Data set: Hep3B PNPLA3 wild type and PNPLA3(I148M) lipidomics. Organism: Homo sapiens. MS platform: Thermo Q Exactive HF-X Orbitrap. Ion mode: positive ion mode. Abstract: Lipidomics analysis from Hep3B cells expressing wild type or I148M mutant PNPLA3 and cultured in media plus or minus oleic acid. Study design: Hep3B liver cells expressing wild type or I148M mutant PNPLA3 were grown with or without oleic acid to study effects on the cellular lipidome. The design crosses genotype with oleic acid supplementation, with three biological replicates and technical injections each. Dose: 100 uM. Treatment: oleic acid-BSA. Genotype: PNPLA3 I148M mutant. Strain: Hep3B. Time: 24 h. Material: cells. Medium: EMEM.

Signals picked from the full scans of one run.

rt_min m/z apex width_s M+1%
13.62 1519.1502 7.6e5 8 -
13.62 934.6370 6.9e5 5 -
13.64 524.5398 5.4e6 6 35
13.64 754.5354 2.9e6 10 45
13.64 780.5505 1.4e6 9 68
13.64 774.6671 1.2e6 18 -
13.64 214.3927 1.2e6 19 -
13.64 653.5494 1.2e6 5 -
13.64 751.5930 1.1e6 17 -
13.64 780.9415 1.0e6 14 -
13.64 768.3355 9.4e5 15 -
13.64 1439.1036 8.9e5 11 126
13.64 1571.1805 8.2e5 13 -
13.64 625.5189 7.7e5 9 60
13.64 1564.1330 7.6e5 8 91
13.64 776.8576 6.6e5 8 -
13.64 769.3287 6.2e5 13 -
13.65 591.5342 6.6e6 8 35
13.65 1544.1627 2.2e6 9 90
13.65 1502.1168 2.2e6 7 94
13.65 617.5496 1.9e6 7 43
13.65 860.6138 1.6e6 20 63
13.65 1528.1304 1.2e6 8 86
13.65 1556.1611 1.0e6 12 87
13.65 766.5722 9.7e5 18 -
13.65 1582.1762 9.6e5 9 -
13.65 1154.7517 6.8e5 8 62
13.65 764.3563 6.0e5 7 -
13.65 774.7077 5.5e5 9 -
13.65 1534.1755 5.2e5 17 -
13.67 797.6530 2.4e6 16 57
13.67 1390.0937 1.2e6 17 43
13.67 1150.7996 1.0e6 5 -
13.67 1506.1450 9.7e5 9 -
13.67 822.6345 6.5e5 13 -
13.67 1464.0991 5.8e5 5 137
13.68 792.5508 5.8e6 10 58
13.68 1132.7714 4.7e6 7 58
13.68 1540.1309 2.2e6 7 109
13.68 902.8175 1.2e6 6 -
13.68 1518.1460 1.0e6 10 -
13.68 876.8020 9.3e5 16 -
13.68 1570.1772 8.8e5 8 -
13.68 1149.7975 8.5e5 7 -
13.68 740.5562 8.3e5 15 -
13.68 1401.0891 6.8e5 21 121
13.68 808.5196 6.6e5 9 -
13.68 724.5206 6.2e5 17 -
13.70 1155.9707 9.8e5 7 91
13.70 1363.0743 9.8e5 8 84
13.70 818.6405 7.2e5 21 58
13.70 1583.1823 5.7e5 9 -
13.70 1560.1962 5.4e5 23 -
13.71 1181.9866 4.3e6 7 73
13.71 313.2734 2.0e6 15 25
13.71 664.4573 1.5e6 68 -
13.71 778.6123 1.0e6 14 -
13.71 651.5348 5.8e5 5 -
13.71 1197.9613 5.7e5 6 -
13.71 767.5741 5.5e5 14 -
13.73 728.5587 7.5e6 9 47
13.73 840.6376 4.2e6 21 23
13.73 707.5007 3.3e6 6 43
13.73 669.5455 2.9e6 8 52
13.73 796.6180 1.5e6 29 -
13.73 1389.0907 1.2e6 16 -
13.73 387.2892 1.2e6 6 -
13.73 830.5913 8.2e5 13 47
13.74 1284.0332 9.8e5 7 110
13.76 575.5031 7.8e6 7 43
13.76 593.5134 1.1e6 6 50
13.76 496.4205 9.8e5 72 -
13.76 452.3943 7.7e5 67 -
13.77 311.2578 7.2e6 9 21
13.77 712.5876 1.9e6 6 60
13.77 1203.0477 1.7e6 5 85
13.77 1223.9775 1.2e6 6 77
13.77 719.6495 6.6e5 60 -
13.77 1323.8506 6.3e5 5 81
13.77 677.4668 5.6e5 8 -
13.77 483.4084 5.5e5 28 -
13.77 601.4721 5.2e5 17 -
13.80 844.5820 5.9e5 8 -
13.82 774.5347 1.7e6 19 55
13.82 717.5441 6.5e5 8 -
13.83 438.3786 7.5e5 38 -
13.85 687.6307 1.3e6 60 32
13.85 886.6291 1.1e6 9 56
13.85 641.5490 6.4e5 9 -
13.88 550.5555 2.4e6 7 50
13.88 970.7189 7.2e5 7 68
13.88 1123.7821 6.8e5 8 68
13.89 588.5323 6.9e6 7 43
13.89 824.6134 4.0e6 20 51
13.89 1106.7559 3.3e6 8 66
13.89 1181.0389 1.7e6 6 70
13.89 842.5916 1.2e6 12 61
13.89 666.6010 9.4e5 39 -
13.89 1128.7383 8.0e5 8 68
13.89 717.6128 6.0e5 39 -
